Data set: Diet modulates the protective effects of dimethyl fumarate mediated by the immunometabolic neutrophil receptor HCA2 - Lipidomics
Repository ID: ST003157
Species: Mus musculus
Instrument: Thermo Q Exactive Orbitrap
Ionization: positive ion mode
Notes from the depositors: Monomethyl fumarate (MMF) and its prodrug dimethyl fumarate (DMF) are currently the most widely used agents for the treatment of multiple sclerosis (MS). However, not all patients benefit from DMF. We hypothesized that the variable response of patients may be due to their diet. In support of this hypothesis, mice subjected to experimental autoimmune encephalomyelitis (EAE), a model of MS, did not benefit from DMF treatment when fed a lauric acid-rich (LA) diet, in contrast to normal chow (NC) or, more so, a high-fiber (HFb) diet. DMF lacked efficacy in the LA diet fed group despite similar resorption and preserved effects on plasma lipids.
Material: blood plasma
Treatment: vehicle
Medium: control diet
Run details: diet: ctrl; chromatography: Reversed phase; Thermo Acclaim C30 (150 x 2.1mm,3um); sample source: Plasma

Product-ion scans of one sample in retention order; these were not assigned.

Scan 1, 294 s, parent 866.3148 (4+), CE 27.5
283.1772:5, 283.2643:10, 292.5050:4
307.2643:17, 309.2793:100, 310.2833:17
467.2506:5, 505.4722:4, 507.7985:7
514.9468:5, 972.1831:6, 1258.1431:6
1829.0527:8

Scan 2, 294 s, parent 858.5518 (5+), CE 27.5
303.4311:5, 307.2625:6, 309.2795:100
310.2827:18, 501.8027:6, 528.6979:6
894.1020:6, 2452.4644:7, 3116.5796:10
3300.6318:8

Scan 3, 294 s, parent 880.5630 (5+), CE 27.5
307.2651:14, 309.2799:100, 310.2834:15
342.3891:8, 350.2701:8, 507.8796:10
649.1861:8, 801.3943:9, 1594.8832:11
1634.8069:11, 1849.8090:10, 1911.4631:11
2505.9607:12

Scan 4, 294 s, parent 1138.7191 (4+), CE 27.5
360.0016:71, 389.1155:69, 507.8449:86
521.4163:63, 868.4492:91, 1009.4293:83
1050.3099:84, 1814.8639:92, 3459.0608:100

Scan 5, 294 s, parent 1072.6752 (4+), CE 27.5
309.2801:100, 335.6000:21, 569.8176:26
680.9647:25, 792.9841:27, 2288.3516:32
3553.6199:31, 3656.6653:32

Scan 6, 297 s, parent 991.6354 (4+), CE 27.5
282.5850:5, 283.2664:5, 307.2633:18
309.2795:100, 310.2836:18, 346.3487:6
371.2316:9, 377.9506:6, 401.8236:6
482.9743:7, 613.1959:6, 731.4465:7
1596.5898:9

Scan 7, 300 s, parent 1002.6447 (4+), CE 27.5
283.1751:4, 307.2633:17, 309.2797:100
309.3149:6, 310.2826:25, 361.9722:4
371.2298:7, 426.6896:4, 459.2864:4
503.3112:4, 772.8166:5, 945.1931:4
1059.6013:5, 1937.8746:6

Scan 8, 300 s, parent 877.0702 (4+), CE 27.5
243.1242:3, 283.1761:3, 307.2650:18
308.2699:4, 309.2799:100, 310.2827:23
331.1780:3, 336.5933:4, 386.1458:3
463.2552:5, 542.1185:4, 578.9733:4
728.2462:4

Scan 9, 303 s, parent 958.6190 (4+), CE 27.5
283.1766:7, 307.2644:19, 308.2701:4
309.2794:100, 309.3146:5, 310.2837:18
327.2018:6, 331.1776:5, 353.3086:4
371.2325:6, 508.1327:5, 542.3340:3
1628.4648:4, 2755.5994:4

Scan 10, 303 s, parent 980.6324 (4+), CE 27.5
283.2637:5, 287.1527:4, 307.2637:16
309.2796:100, 310.2830:21, 327.2026:11
331.1791:4, 371.2288:6, 455.6027:4
459.2831:4, 480.8307:4, 532.6418:4
846.3957:4, 2093.5984:6

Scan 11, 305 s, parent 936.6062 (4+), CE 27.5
283.1782:8, 283.2652:4, 307.2654:13
309.2794:100, 309.3145:5, 310.2823:19
327.2017:4, 371.2298:6, 431.6303:3
459.2821:4, 466.3175:3, 1010.1920:4
1044.6499:4, 3006.5708:5

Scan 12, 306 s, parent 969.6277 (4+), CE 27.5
283.1749:6, 283.2633:4, 307.2639:12
309.2794:100, 310.2834:20, 327.2029:9
371.2293:5, 375.2041:3, 415.2553:4
508.0966:4, 1359.0764:4

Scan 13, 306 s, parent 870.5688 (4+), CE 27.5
244.5408:3, 281.2480:5, 283.1767:4
283.2638:16, 307.2644:12, 309.2794:100
310.2831:15, 328.7255:4, 449.0544:5
737.1087:5, 856.7440:5, 2515.4326:8

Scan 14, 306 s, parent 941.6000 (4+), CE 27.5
281.2473:6, 283.2654:15, 307.2638:9
309.2794:100, 310.2850:18, 334.4926:5
371.2290:5, 507.2849:5, 674.1010:7
1311.1002:6, 1730.0159:7, 3414.7705:7

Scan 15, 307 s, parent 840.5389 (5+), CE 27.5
307.2640:6, 309.2797:100, 310.2835:22
327.2017:5, 371.2264:4, 1008.4913:6
1373.7883:5, 1420.2943:5, 1595.8679:6
2212.2336:6, 2252.0544:6, 3980.6660:7

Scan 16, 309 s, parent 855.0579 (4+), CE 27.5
281.2486:4, 283.1768:6, 283.2638:4
307.2641:18, 309.2796:100, 310.2834:22
375.2032:4, 419.2269:4, 508.2120:4
516.0886:3, 641.3178:3, 710.8637:3
711.0356:3, 2155.2207:4

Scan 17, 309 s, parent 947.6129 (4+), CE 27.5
283.1752:6, 283.2643:6, 307.2643:15
309.2792:100, 310.2825:19, 327.2026:7
371.2280:5, 376.5716:4, 508.2394:5
611.3776:5, 1483.2209:5, 2047.5719:5
2492.4817:6, 3638.5342:7

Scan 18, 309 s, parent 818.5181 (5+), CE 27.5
283.1747:8, 283.2642:10, 285.0309:5
309.2791:100, 310.2833:21, 368.7786:7
389.6694:6, 452.3497:6, 517.4185:5
611.6238:8, 854.5052:8, 1870.4086:8
3305.3191:9, 3307.5234:9

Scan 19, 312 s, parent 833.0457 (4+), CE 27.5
239.1495:4, 243.1221:3, 283.2644:5
287.1501:3, 307.2633:18, 308.2682:4
309.2795:100, 310.2835:19, 327.2022:5
353.3089:3, 415.2563:3, 885.2768:3
914.1337:3, 3100.0964:4

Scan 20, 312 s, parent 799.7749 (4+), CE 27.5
221.1388:5, 283.2637:6, 307.2324:5
307.2625:26, 308.2626:5, 309.2792:100
310.2831:18, 508.1072:6, 713.9470:6
769.4382:5, 929.2098:6, 1259.8141:6
1449.6852:6, 2856.8354:8

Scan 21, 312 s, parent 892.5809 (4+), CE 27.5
283.1757:9, 283.2636:11, 307.2642:13
309.2792:100, 310.2814:7, 371.2281:5
471.2339:4, 481.8708:4, 686.4939:5
721.6063:4, 802.5161:4, 1138.5518:5
1583.3564:5, 1741.0017:6

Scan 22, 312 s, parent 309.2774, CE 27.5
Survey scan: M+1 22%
66.0211:16, 91.9491:59, 246.1485:17
264.7997:19, 293.9761:20, 309.2788:100

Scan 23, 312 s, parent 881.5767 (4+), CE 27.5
281.2510:5, 283.1773:6, 283.2636:17
287.1507:5, 287.2483:4, 307.2657:8
309.2796:100, 310.2839:18, 323.2584:5
327.2014:8, 404.0443:5, 456.4070:4
1483.6713:6, 1527.1228:7

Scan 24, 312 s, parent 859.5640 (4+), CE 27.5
259.1702:5, 281.2486:8, 283.2640:14
307.2633:10, 309.2796:100, 310.2834:21
446.4562:4, 508.0558:4, 1116.1359:5
1141.9338:5, 1144.1090:5, 1289.2681:5
1301.5786:5, 1545.4872:5

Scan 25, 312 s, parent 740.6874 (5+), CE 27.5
287.1507:7, 307.2654:9, 309.2795:100
310.2839:14, 868.7619:8, 1455.9335:8
1593.8384:9, 1792.1267:10

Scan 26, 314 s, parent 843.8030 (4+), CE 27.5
265.2545:3, 283.1755:3, 283.2639:4
287.1484:3, 307.2639:14, 308.2647:3
309.2794:100, 310.2829:16, 353.3075:4
371.2305:3, 558.9073:3, 1170.2150:4
1501.9438:3, 1503.1283:4

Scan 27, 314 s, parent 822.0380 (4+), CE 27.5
283.1767:5, 283.2643:7, 307.2639:18
309.2799:100, 310.2827:19, 327.2020:5
371.2289:4, 1042.4984:4, 1067.7500:4
1239.1772:4, 1290.1208:5, 1805.7385:4
1828.9944:5, 2297.1267:4

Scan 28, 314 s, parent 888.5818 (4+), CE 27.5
283.1760:5, 283.2644:5, 307.2644:7
309.2794:100, 310.2830:23, 327.2014:5
415.2574:3, 529.5587:3, 726.8193:3
862.1089:3, 1316.8774:3, 1638.5092:3
1938.8279:4, 2459.2043:4

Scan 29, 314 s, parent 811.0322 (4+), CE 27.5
263.1069:3, 283.1767:6, 283.2637:5
302.9346:3, 307.2642:17, 308.2698:4
309.2795:100, 310.2823:16, 327.2033:3
371.2283:5, 1126.2272:4, 1951.1044:5

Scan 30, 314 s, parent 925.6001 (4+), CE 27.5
283.1743:7, 283.2645:8, 287.1480:4
307.2638:11, 309.2794:100, 310.2832:18
327.2011:7, 371.2288:6, 425.1015:4
553.2213:4, 655.1583:3, 1593.5480:4
3180.9897:4

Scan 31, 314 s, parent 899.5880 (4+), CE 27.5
283.1761:3, 283.2629:3, 307.2639:10
309.2796:100, 310.2831:19, 323.2584:4
327.2023:5, 331.1764:3, 371.2285:3
415.2582:3, 1048.9421:2, 1292.1224:2
1669.0135:2, 1688.9374:2

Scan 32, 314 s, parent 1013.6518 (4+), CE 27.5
283.1763:7, 296.0154:4, 307.2635:5
309.2795:100, 310.2827:14, 327.2053:5
371.2293:6, 801.1408:4, 832.8582:5
1038.8998:5, 1530.9558:5, 1697.2729:5
2260.6995:6, 2336.4417:6

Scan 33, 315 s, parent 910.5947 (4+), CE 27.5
283.1760:3, 283.2629:3, 307.2652:7
309.2794:100, 310.2823:22, 446.7525:2
508.0591:3, 529.9983:3, 669.1403:3
1089.7345:3, 1897.4482:3

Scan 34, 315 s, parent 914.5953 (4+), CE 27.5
283.1780:8, 283.2647:9, 307.2634:12
308.2663:3, 309.2794:100, 309.3151:5
310.2820:20, 327.2011:7, 410.8847:3
419.2307:4, 489.9460:3, 1168.3822:4
2479.7307:4, 3539.2219:4

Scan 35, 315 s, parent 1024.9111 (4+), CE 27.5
283.1759:4, 283.2637:3, 307.2653:6
309.2795:100, 310.2827:23, 327.2047:5
348.4274:3, 371.2289:4, 375.2038:4
415.2539:3, 677.1214:4, 845.3267:4
1166.5674:4

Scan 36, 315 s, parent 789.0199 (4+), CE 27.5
221.1385:3, 236.0484:3, 283.1763:4
283.2638:12, 303.3541:3, 307.2634:19
309.2794:100, 310.2837:14, 327.2001:5
327.6158:3, 331.1768:5, 507.2885:4
736.7681:4, 2436.6392:4

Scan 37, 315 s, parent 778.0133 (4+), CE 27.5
239.1487:6, 281.2487:8, 283.1752:6
283.2645:7, 287.1510:6, 307.2639:22
309.2794:100, 310.2832:13, 358.9279:6
771.5845:6, 857.8449:6, 859.1354:5
1774.8832:6, 1966.8389:8

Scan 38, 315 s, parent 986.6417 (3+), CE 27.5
232.7456:5, 235.6492:6, 283.2623:13
305.2476:9, 307.2629:26, 309.2797:100
310.2834:18, 327.2020:7, 331.0795:6
401.2637:7, 432.2457:6, 689.9157:8
1169.2531:9, 1314.3118:9

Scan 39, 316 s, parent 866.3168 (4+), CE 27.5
243.1240:3, 283.1760:6, 283.2638:4
284.2686:2, 307.2640:10, 309.2795:100
310.2815:16, 371.2289:3, 503.3081:3
945.3760:3, 1424.0402:3, 1625.9332:3
1730.4459:3, 2356.6106:3

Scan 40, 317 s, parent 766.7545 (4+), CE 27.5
244.4115:5, 283.1757:5, 283.2628:6
307.2646:24, 309.2795:100, 310.2846:15
327.2046:5, 340.5762:6, 391.6435:6
462.5026:6, 463.2442:6, 1114.2301:7

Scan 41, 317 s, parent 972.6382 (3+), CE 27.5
200.0716:3, 230.7609:4, 283.2633:5
307.2643:24, 309.2794:100, 310.2829:21
321.2527:4, 456.6478:4, 507.9824:5
525.8710:4, 829.3790:5, 853.1137:7
2725.5430:8

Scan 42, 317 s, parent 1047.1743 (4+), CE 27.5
289.1646:3, 307.2651:6, 309.2794:100
309.3142:5, 310.2831:26, 459.2899:5
508.0276:6, 1040.7484:5, 2234.7639:7
2909.7556:7, 3297.2771:6, 3825.6660:6

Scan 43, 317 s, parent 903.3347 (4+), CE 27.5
278.2477:3, 283.1761:6, 283.2627:7
307.2635:12, 308.2711:4, 309.2795:100
310.2845:20, 327.2065:5, 418.6975:4
603.5383:5, 877.6004:4, 927.4381:6
1445.9113:5, 2914.3071:5

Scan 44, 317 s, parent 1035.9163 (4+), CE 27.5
283.1746:5, 309.2796:100, 310.2831:18
311.2890:5, 327.2038:7, 372.5913:4
397.8695:4, 509.8046:5, 704.1340:5
2701.3926:6

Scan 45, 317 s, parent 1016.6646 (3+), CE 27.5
307.2647:29, 309.2792:100, 310.2824:14
321.1664:6, 419.2321:5, 469.8306:5
1430.0411:7, 2545.3044:8

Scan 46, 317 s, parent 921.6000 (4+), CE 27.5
283.1768:6, 283.2632:3, 307.2635:8
309.2795:100, 310.2823:20, 323.2577:4
327.2027:3, 331.1773:5, 371.2296:5
415.2555:3, 419.2302:4, 459.2829:3
1952.4321:4, 2045.6089:4

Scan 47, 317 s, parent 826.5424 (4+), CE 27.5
281.2494:11, 283.2639:25, 307.2639:16
309.2794:100, 310.2834:17, 323.6303:5
371.2317:6, 408.3566:4, 459.2830:6
502.9035:5, 2129.4382:7, 2167.1875:6
2566.0791:7, 3210.6411:7

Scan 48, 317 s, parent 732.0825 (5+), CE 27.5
253.3498:7, 283.2657:8, 309.2797:100
310.2830:17, 929.4642:11, 1390.7435:11
2882.8169:13

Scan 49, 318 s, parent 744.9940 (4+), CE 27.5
243.1236:7, 283.2635:11, 307.2632:13
309.2795:100, 310.2835:14, 386.7126:7
471.4101:7, 984.8040:9, 1768.6858:10
1907.2247:10

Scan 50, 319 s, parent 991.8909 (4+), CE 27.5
283.1759:4, 283.2654:3, 307.2636:3
309.2794:100, 310.2829:18, 311.2863:3
327.2027:5, 371.2304:5, 396.8869:3
415.2534:5, 459.2807:3, 1341.3831:3
1938.4008:3, 3252.5029:4

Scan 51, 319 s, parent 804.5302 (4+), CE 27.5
281.2471:10, 283.2643:34, 307.2649:10
309.2794:100, 310.2822:22, 507.2777:9
507.9828:11, 678.8834:10, 891.6783:9
1097.9036:10, 1122.4604:9, 1249.2888:10
1565.6816:13, 2088.1204:12

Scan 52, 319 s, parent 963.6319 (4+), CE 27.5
281.2483:24, 283.2642:22, 284.2679:6
309.2796:100, 310.2834:21, 347.6679:6
372.3744:6, 427.9509:7, 513.7354:8
582.5349:6, 600.0134:6, 679.2316:8
838.7690:9, 910.9302:8

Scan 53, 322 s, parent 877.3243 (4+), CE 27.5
283.1750:3, 283.2650:3, 307.2639:7
309.2796:100, 310.2830:21, 327.2019:3
331.1766:2, 371.2277:4, 375.2007:2
774.1638:2, 884.2335:2, 2592.3750:2

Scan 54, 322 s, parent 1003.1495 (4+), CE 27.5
283.1761:5, 283.2653:2, 307.2633:5
309.2797:100, 310.2831:25, 311.2880:3
327.2022:4, 371.2286:5, 415.2543:3
419.2298:3, 459.2834:3, 503.3034:2
1454.8212:2, 1609.2358:3

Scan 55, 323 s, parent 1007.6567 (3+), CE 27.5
281.2477:27, 282.2518:9, 283.1773:11
283.2640:44, 284.2673:9, 309.2789:100
310.2827:25, 317.8932:7, 450.2220:8
2192.6277:11, 2368.0720:14

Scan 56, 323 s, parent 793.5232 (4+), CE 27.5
281.2483:12, 283.2642:32, 307.2653:7
309.2794:100, 309.3096:8, 310.2851:21
365.8188:9, 448.6755:7, 709.4110:8
898.6827:9, 1998.7754:9, 2016.6077:9
2045.9670:9, 2540.2322:8

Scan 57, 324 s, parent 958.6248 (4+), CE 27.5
283.1759:5, 283.2639:3, 287.1501:3
307.2640:7, 308.2673:2, 309.2796:100
310.2825:17, 327.2029:5, 353.3080:3
371.2300:3, 375.2042:2, 415.2554:4
710.5003:2, 3569.7285:3

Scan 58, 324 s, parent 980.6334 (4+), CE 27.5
283.1752:4, 283.2626:3, 307.2646:4
309.2795:100, 310.2836:18, 311.2872:3
327.2028:5, 353.3061:5, 371.2297:5
507.2893:3, 1637.1023:3, 2579.3181:3
2790.0562:3, 3732.0425:3

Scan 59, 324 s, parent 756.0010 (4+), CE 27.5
265.2565:7, 283.2666:5, 298.2240:5
304.5777:5, 307.2639:20, 309.2798:100
310.2825:14, 551.8809:6, 742.9952:6
768.7127:6, 1470.5233:7, 2067.7585:8
2975.9966:9, 2997.5396:8

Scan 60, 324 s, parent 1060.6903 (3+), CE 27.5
307.2652:20, 308.2678:7, 309.2793:100
310.2827:22, 435.1496:6, 444.4469:5
503.7037:7, 2107.1042:9

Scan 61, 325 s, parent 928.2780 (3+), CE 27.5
221.1372:4, 239.1491:4, 281.8108:4
283.1764:5, 283.2640:4, 287.1503:4
307.2643:21, 308.2672:5, 309.2793:100
310.2825:24, 331.1773:4, 375.2024:6
415.2525:5, 2565.0464:6

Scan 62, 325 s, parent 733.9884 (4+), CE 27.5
260.6993:11, 307.2658:15, 309.2797:100
312.2899:10, 431.6007:11, 710.1464:15
1874.0654:14, 2601.2444:18

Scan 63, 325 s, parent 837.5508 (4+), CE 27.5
281.2492:5, 283.1763:5, 283.2641:19
309.2795:100, 310.2838:20, 331.1794:5
433.6614:5, 466.5804:5, 533.4329:5
682.0968:6, 962.6658:5, 975.4237:7
1240.2316:7, 1875.9355:6

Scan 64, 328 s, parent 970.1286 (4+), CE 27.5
283.1767:4, 283.2633:4, 309.2797:100
310.2838:25, 327.2010:7, 371.2312:6
415.2558:5, 459.2829:3, 1788.2567:3
1873.3130:3, 2715.0920:3, 2726.2771:4
3301.7466:3, 3692.7686:3

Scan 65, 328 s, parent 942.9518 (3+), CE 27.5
221.1384:4, 239.1484:3, 283.1761:6
283.2648:5, 307.2634:22, 308.2684:6
309.2794:100, 310.2822:19, 503.3119:4
546.1539:4, 651.1490:4, 690.0583:4
2181.3186:5, 2202.8733:5

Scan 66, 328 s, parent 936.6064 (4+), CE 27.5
283.1754:4, 283.2641:2, 284.2670:3
307.2650:6, 309.2794:100, 310.2826:20
327.2031:6, 371.2290:3, 415.2546:2
459.2846:3, 2197.5085:3

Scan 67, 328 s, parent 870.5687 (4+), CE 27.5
239.1491:5, 281.2469:3, 283.1763:5
283.2642:9, 287.1482:3, 307.2640:11
309.2796:100, 310.2832:18, 371.2289:4
375.2021:3, 415.2553:4, 434.9413:3
738.6356:3, 1335.9918:4

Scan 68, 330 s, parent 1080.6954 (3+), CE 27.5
307.2620:11, 309.2787:100, 310.2838:13
353.4738:11, 424.8306:13, 459.2803:16
507.7824:16, 507.9127:15, 700.0322:14
724.0703:15, 1016.2873:18, 2359.7065:21
2489.7192:21, 3163.6733:18

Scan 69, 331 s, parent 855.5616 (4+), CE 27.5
239.1499:3, 283.1770:3, 283.2643:2
307.2649:6, 309.2795:100, 310.2830:22
311.2853:3, 327.2015:2, 367.3601:3
375.2042:2, 419.2298:3, 459.2836:2

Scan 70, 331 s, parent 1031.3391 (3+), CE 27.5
265.2539:3, 307.2643:28, 308.2678:4
309.2797:100, 310.2827:16, 327.1981:3
812.3970:4, 989.1530:4, 1198.7034:4

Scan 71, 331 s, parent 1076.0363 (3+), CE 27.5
307.2647:12, 309.2795:100, 310.2836:22
685.0764:7

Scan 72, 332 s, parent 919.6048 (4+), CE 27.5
281.2480:26, 282.2529:5, 283.2635:33
307.2642:8, 309.2792:100, 310.2828:19
932.6837:7, 937.4448:6, 1108.7870:5
2813.9866:7, 3149.6287:7, 3538.9766:8

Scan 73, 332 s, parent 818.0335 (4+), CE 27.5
239.1513:3, 269.1423:2, 283.2636:7
307.2646:6, 309.2797:100, 310.2831:22
311.2881:3, 327.2036:4, 331.1728:3
353.3055:3, 419.2311:3, 507.5358:3
724.3346:3, 822.3571:4

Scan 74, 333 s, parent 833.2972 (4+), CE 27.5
239.1497:3, 283.1765:5, 283.2629:4
307.2626:6, 309.2796:100, 310.2834:15
327.2014:3, 367.3592:3, 375.2037:2

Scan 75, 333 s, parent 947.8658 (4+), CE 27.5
283.1761:4, 283.2634:3, 309.2797:100
310.2830:19, 311.2872:3, 323.2591:2
327.2035:6, 371.2304:6, 415.2559:3
459.2844:3, 1670.1305:3, 2030.1727:2
2999.4265:3, 3162.5137:3

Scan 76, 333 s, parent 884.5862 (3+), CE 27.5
239.1482:3, 281.2471:3, 283.1760:3
283.2643:5, 287.1486:4, 298.5512:3
307.2648:12, 309.2795:100, 310.2840:16
393.1530:3, 443.5075:3, 450.3162:4
482.3659:3, 507.5873:5

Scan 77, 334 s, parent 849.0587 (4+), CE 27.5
239.1498:4, 258.0672:3, 277.5273:3
283.1754:4, 283.2640:23, 284.2691:6
307.2642:5, 309.2794:100, 310.2835:21
354.8520:3, 371.2293:4, 1999.7017:4
2937.2756:6

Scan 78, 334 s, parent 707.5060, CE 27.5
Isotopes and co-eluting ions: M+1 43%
89.0599:35, 91.9518:30, 133.0863:15
309.2784:16, 311.0466:8, 707.5107:100

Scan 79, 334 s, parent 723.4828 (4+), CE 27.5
254.2515:8, 283.2641:11, 298.5649:8
307.2648:14, 309.2800:100, 310.2838:10
453.3248:8, 723.4912:17, 872.9343:12
912.6235:10, 1419.5922:13

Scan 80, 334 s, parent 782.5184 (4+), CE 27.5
239.1490:7, 281.2469:9, 283.2643:33
291.0616:6, 307.2650:12, 309.2795:100
310.2844:15, 314.6904:6, 333.3645:6
453.9301:6, 507.0054:7, 670.0258:7
771.1647:8, 3061.7783:10

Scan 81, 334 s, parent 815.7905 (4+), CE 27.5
228.9866:4, 283.2640:46, 284.2675:6
307.2635:6, 309.2796:100, 310.2827:19
311.2892:5, 327.2030:5, 362.1810:5
780.4015:7, 1008.9780:7, 1585.6134:7
2608.4929:9, 3188.5530:9

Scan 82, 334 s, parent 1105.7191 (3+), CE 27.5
309.2795:100, 310.2827:27, 377.0807:11
443.2260:10, 482.9424:11, 549.8324:10
637.2242:11

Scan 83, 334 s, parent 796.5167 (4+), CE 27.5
227.2005:4, 283.2628:4, 287.1498:3
307.2643:5, 309.2797:100, 310.2838:24
311.2849:3, 327.2027:4, 476.6130:3
524.5176:3, 613.4803:12, 694.7179:4
737.4763:9, 2731.8811:4

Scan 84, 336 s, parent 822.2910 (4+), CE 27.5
239.1501:3, 265.2540:2, 283.1761:2
283.2645:2, 287.1502:2, 307.2647:6
309.2796:100, 310.2827:18, 327.2028:3
371.2285:2, 415.2581:2, 507.2867:2

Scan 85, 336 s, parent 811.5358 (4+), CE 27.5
239.1494:3, 265.2537:2, 283.1757:3
283.2639:4, 307.2647:6, 309.2796:100
310.2827:22, 311.2889:2, 327.2016:3
371.2284:2, 375.2029:2

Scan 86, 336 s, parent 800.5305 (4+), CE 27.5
221.1389:3, 239.1493:2, 283.1781:2
283.2651:5, 287.1500:2, 307.2634:8
308.2682:2, 309.2796:100, 310.2829:25
327.2025:4, 353.3062:2, 371.2300:2
375.2045:3, 419.2284:2

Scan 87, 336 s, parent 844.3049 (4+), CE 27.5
239.1479:2, 283.1765:2, 283.2638:3
287.1500:2, 307.2648:5, 309.2798:100
310.2836:15, 327.2029:3, 371.2298:2
419.2317:3, 661.4808:4, 785.4787:2

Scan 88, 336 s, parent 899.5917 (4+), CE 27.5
283.1762:4, 307.2643:6, 308.2696:3
309.2796:100, 310.2827:20, 323.2589:3
327.2022:5, 367.3589:7, 371.2287:4
375.2014:3, 419.2296:4, 463.2537:3
846.3096:2, 2607.7817:2

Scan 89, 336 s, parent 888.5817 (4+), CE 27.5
283.1754:2, 309.2795:100, 310.2831:19
311.2858:3, 327.2017:3, 371.2310:3
459.2796:2, 705.5136:2, 877.6747:2
1524.9369:2, 2002.4553:3, 3082.3726:3

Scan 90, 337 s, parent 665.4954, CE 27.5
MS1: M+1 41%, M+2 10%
73.9438:5, 91.9500:12, 119.8438:3
140.8202:2, 409.2561:13, 665.4990:100

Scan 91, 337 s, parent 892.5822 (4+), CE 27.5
283.1775:3, 283.2654:10, 304.4010:3
307.2654:7, 309.2797:100, 309.3145:5
310.2827:17, 327.2057:4, 371.2282:4
415.2565:4, 665.8642:4, 1606.1263:4
2528.2173:5, 3164.0471:4
